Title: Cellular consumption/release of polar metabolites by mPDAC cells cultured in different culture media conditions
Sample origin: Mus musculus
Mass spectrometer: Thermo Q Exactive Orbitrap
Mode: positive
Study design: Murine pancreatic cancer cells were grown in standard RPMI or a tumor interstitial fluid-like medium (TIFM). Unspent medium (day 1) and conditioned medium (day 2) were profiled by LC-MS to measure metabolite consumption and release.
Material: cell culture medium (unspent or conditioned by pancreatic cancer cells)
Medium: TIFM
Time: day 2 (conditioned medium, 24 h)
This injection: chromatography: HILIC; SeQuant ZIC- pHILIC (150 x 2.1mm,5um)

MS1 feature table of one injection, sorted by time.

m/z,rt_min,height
236.105,9.25,2.0e5
212.085,9.25,1.8e5
204.118,9.25,1.7e5
250.100,9.25,1.6e5
308.092,9.25,1.6e5
139.087,9.25,1.3e5
221.989,9.25,1.2e5
262.145,9.25,9.8e4
261.139,9.25,7.6e4
158.097,9.25,7.4e4
131.092,9.27,9.8e5
119.072,9.27,9.4e5
147.115,9.27,9.2e5
136.079,9.27,4.2e5
244.080,9.27,3.2e5
214.100,9.27,1.6e5
129.104,9.27,1.4e5
146.082,9.27,1.3e5
356.372,9.27,1.1e5
301.075,9.27,1.1e5
138.080,9.27,1.0e5
257.170,9.27,1.0e5
234.078,9.29,6.9e5
164.030,9.29,6.2e5
203.053,9.29,5.9e5
165.114,9.29,2.5e5
261.122,9.29,2.2e5
198.043,9.29,2.2e5
193.134,9.29,2.1e5
285.169,9.29,2.0e5
348.171,9.29,1.4e5
246.243,9.29,8.7e4
332.148,9.31,6.5e5
152.048,9.31,3.4e5
331.154,9.31,3.3e5
156.092,9.31,2.7e5
191.111,9.31,2.2e5
307.027,9.31,1.8e5
129.066,9.31,1.4e5
148.133,9.33,3.6e5
358.198,9.33,2.9e5
74.097,9.37,9.3e5
163.094,9.37,7.7e5
86.420,9.45,9.2e5
85.182,9.47,9.4e5
93.019,9.49,9.9e5
74.214,9.56,9.6e5
109.254,9.62,9.7e5
74.238,9.62,9.5e5
86.420,9.68,9.6e5
74.097,9.68,7.7e5
105.043,9.70,7.3e5
115.975,9.76,5.8e5
250.888,9.78,5.0e5
98.816,9.78,4.8e5
638.343,9.78,4.0e5
298.163,9.82,9.7e5
108.151,9.82,4.4e5
87.603,9.82,3.8e5
293.146,9.84,9.8e5
343.097,9.84,8.9e5
147.056,9.84,8.5e5
119.261,9.84,7.3e5
106.087,9.84,7.1e5
98.823,9.84,5.4e5
341.002,9.84,5.1e5
398.034,9.84,4.8e5
119.963,9.84,3.9e5
221.042,9.84,3.4e5
159.439,9.86,6.0e5
176.483,9.86,3.9e5
144.157,9.86,3.5e5
99.431,9.86,3.5e5
93.019,9.86,3.3e5
105.199,9.86,3.2e5
70.637,9.86,3.1e5
108.222,9.88,3.5e5
105.085,9.90,7.3e5
93.455,9.90,3.1e5
315.199,9.92,8.7e5
147.059,9.92,8.4e5
379.056,9.92,5.9e5
358.165,9.92,5.5e5
130.036,9.92,4.0e5
469.808,9.92,3.2e5
518.094,9.92,2.7e5
131.022,9.94,6.8e5
131.047,9.94,6.4e5
147.088,9.94,5.6e5
149.084,9.94,5.0e5
350.420,9.94,4.6e5
78.775,9.94,2.3e5
501.067,9.96,4.1e5
85.209,9.96,3.1e5
376.052,9.98,6.3e5
188.447,9.98,5.6e5
119.090,9.98,4.0e5
753.803,9.98,3.5e5
159.499,10.00,6.7e5
424.012,10.00,5.9e5
128.022,10.00,3.8e5
132.101,10.00,3.7e5
521.097,10.00,2.5e5
256.166,10.02,6.4e5
164.121,10.02,4.1e5
294.449,10.02,2.7e5
258.076,10.02,2.6e5
87.056,10.02,2.3e5
180.088,10.04,2.9e5
460.195,10.06,7.2e5
172.097,10.06,5.5e5
423.999,10.06,4.6e5
157.074,10.06,3.6e5
130.087,10.06,2.9e5
526.053,10.06,2.7e5
186.107,10.06,2.6e5
164.092,10.06,2.4e5
459.187,10.08,3.5e5
137.046,10.08,2.2e5
195.122,10.08,2.2e5
249.157,10.08,1.5e5
146.082,10.10,3.8e5
196.092,10.10,3.0e5
401.038,10.10,2.9e5
168.097,10.10,1.6e5
301.949,10.10,1.5e5
148.004,10.12,8.5e5
155.043,10.12,6.2e5
203.184,10.12,2.7e5
148.097,10.12,2.4e5
172.061,10.12,2.3e5
274.275,10.12,2.3e5
87.064,10.12,2.2e5
277.200,10.12,2.2e5
159.057,10.12,1.4e5
104.067,10.13,6.3e5
339.346,10.13,4.3e5
172.117,10.13,4.1e5
151.008,10.13,4.0e5
219.077,10.13,3.2e5
206.074,10.13,1.4e5
667.184,10.13,1.3e5
85.205,10.13,1.1e5
115.992,10.13,8.9e4
74.222,10.13,8.3e4
164.067,10.15,3.3e5
280.166,10.15,1.7e5
212.054,10.15,1.5e5
158.082,10.15,1.3e5
222.113,10.15,8.8e4
128.071,10.17,5.5e5
267.098,10.17,2.7e5
127.087,10.17,2.5e5
295.001,10.17,2.2e5
178.123,10.17,2.1e5
173.121,10.17,1.5e5
245.136,10.17,1.2e5
132.048,10.17,1.2e5
150.113,10.17,1.2e5
310.238,10.17,1.0e5
237.197,10.19,3.7e5
165.114,10.19,1.9e5
173.137,10.19,1.6e5
172.990,10.19,1.3e5
384.323,10.19,1.0e5
188.460,10.19,1.0e5
227.126,10.21,8.9e5
169.986,10.21,4.2e5
166.098,10.21,3.0e5
240.143,10.21,2.8e5
210.099,10.21,1.9e5
139.018,10.21,1.9e5
203.115,10.21,1.6e5
283.210,10.21,1.4e5
169.059,10.23,9.2e5
174.076,10.23,4.1e5
355.369,10.23,3.8e5
104.076,10.23,3.5e5
248.135,10.23,2.3e5
286.153,10.23,1.8e5
224.286,10.23,1.1e5
829.383,10.23,9.4e4
210.138,10.25,3.6e5
161.094,10.25,2.6e5
95.061,10.25,2.4e5
308.092,10.25,2.4e5
415.212,10.25,1.9e5
199.145,10.25,1.5e5
315.159,10.27,7.2e5
318.125,10.27,4.6e5
209.135,10.27,2.5e5
238.181,10.27,1.7e5
175.072,10.31,3.7e5
292.153,10.31,3.5e5
510.311,10.31,1.9e5
91.050,10.31,1.9e5
148.053,10.33,8.7e5
150.087,10.33,3.8e5
184.096,10.35,7.8e5
221.081,10.35,6.7e5
